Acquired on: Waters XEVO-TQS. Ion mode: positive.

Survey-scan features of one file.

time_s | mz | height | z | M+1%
525 | 505.120 | 1.3e8 | - | -
525 | 505.184 | 1.3e8 | - | -
525 | 505.248 | 1.3e8 | - | -
525 | 505.312 | 1.3e8 | - | -
525 | 505.504 | 1.3e8 | - | -
525 | 505.568 | 1.3e8 | - | -
525 | 505.632 | 1.3e8 | - | -
525 | 505.696 | 1.3e8 | - | -
525 | 593.342 | 1.3e8 | - | -
525 | 593.406 | 1.3e8 | - | -
525 | 571.895 | 1.3e8 | - | -
525 | 593.470 | 1.3e8 | - | -
525 | 593.534 | 1.3e8 | - | -
525 | 593.598 | 1.3e8 | - | -
525 | 593.662 | 1.3e8 | - | -
525 | 593.726 | 1.3e8 | - | -
525 | 593.790 | 1.3e8 | - | -
525 | 593.854 | 1.3e8 | - | -
525 | 571.447 | 1.3e8 | - | -
527 | 505.440 | 1.3e8 | - | -
527 | 505.376 | 1.3e8 | - | -
527 | 144.504 | 1.3e8 | - | -
527 | 69.192 | 1.3e8 | - | -
527 | 68.744 | 1.3e8 | - | -
529 | 684.635 | 1.3e8 | - | -
529 | 684.571 | 1.3e8 | - | -
529 | 684.507 | 1.3e8 | - | -
529 | 684.443 | 1.3e8 | - | -
529 | 684.315 | 1.3e8 | - | -
529 | 684.251 | 1.3e8 | - | -
529 | 684.187 | 1.3e8 | - | -
529 | 684.123 | 1.3e8 | - | -
529 | 684.379 | 1.3e8 | - | -
529 | 596.095 | 1.3e8 | - | -
529 | 596.223 | 1.3e8 | - | -
529 | 596.287 | 1.3e8 | - | -
529 | 596.159 | 1.3e8 | - | -
529 | 552.048 | 1.3e8 | - | -
529 | 552.112 | 1.3e8 | - | -
529 | 552.176 | 1.3e8 | - | -
529 | 552.240 | 1.3e8 | - | -
529 | 552.304 | 1.3e8 | - | -
529 | 552.368 | 1.3e8 | - | -
529 | 552.432 | 1.3e8 | - | -
529 | 596.031 | 1.3e8 | - | -
529 | 551.984 | 1.3e8 | - | -
529 | 684.059 | 1.3e8 | - | -
529 | 595.967 | 1.3e8 | - | -
529 | 551.920 | 1.3e8 | - | -
531 | 359.526 | 1.3e8 | - | -
531 | 68.551 | 1.3e8 | - | -
531 | 68.616 | 1.3e8 | - | -
531 | 565.365 | 1.2e8 | - | -
531 | 565.557 | 1.2e8 | - | -
531 | 565.493 | 1.2e8 | - | -
531 | 565.429 | 1.2e8 | - | -
531 | 565.621 | 1.1e8 | - | -
531 | 565.301 | 1.1e8 | - | -
531 | 565.685 | 1.1e8 | - | -
531 | 565.237 | 1.0e8 | - | -
531 | 565.173 | 9.2e7 | - | -
531 | 565.749 | 9.1e7 | - | -
531 | 565.813 | 8.7e7 | - | -
531 | 565.109 | 8.4e7 | - | -
531 | 565.045 | 8.3e7 | - | -
535 | 144.504 | 1.3e8 | - | -
535 | 361.447 | 1.3e8 | - | -
535 | 69.256 | 1.3e8 | - | -
535 | 68.487 | 1.2e8 | - | -
543 | 69.320 | 1.3e8 | - | -
545 | 68.551 | 1.3e8 | - | -
550 | 359.974 | 1.3e8 | - | -
550 | 361.447 | 1.3e8 | - | -
550 | 69.384 | 1.0e8 | - | -
552 | 145.272 | 1.3e8 | - | -
552 | 145.336 | 1.3e8 | - | -
552 | 359.590 | 1.3e8 | - | -
552 | 359.526 | 1.3e8 | - | -
554 | 147.322 | 1.3e8 | - | -
554 | 145.400 | 1.3e8 | - | -
554 | 146.425 | 1.3e8 | - | -
554 | 147.386 | 1.2e8 | - | -
554 | 145.465 | 9.0e7 | - | -
554 | 144.376 | 8.5e7 | - | -
554 | 146.361 | 8.0e7 | - | -
560 | 125.484 | 9.4e7 | - | -
560 | 167.045 | 8.3e7 | - | -
560 | 166.789 | 8.2e7 | - | -
560 | 166.853 | 8.0e7 | - | -
560 | 167.173 | 7.8e7 | - | -
560 | 166.981 | 7.7e7 | - | -
560 | 167.109 | 7.6e7 | - | -
562 | 125.869 | 1.3e8 | - | -
562 | 125.933 | 1.3e8 | - | -
562 | 125.997 | 1.3e8 | - | -
562 | 126.061 | 1.3e8 | - | -
562 | 147.258 | 1.3e8 | - | -
562 | 144.504 | 1.3e8 | - | -
562 | 144.440 | 1.3e8 | - | -
562 | 146.553 | 1.3e8 | - | -
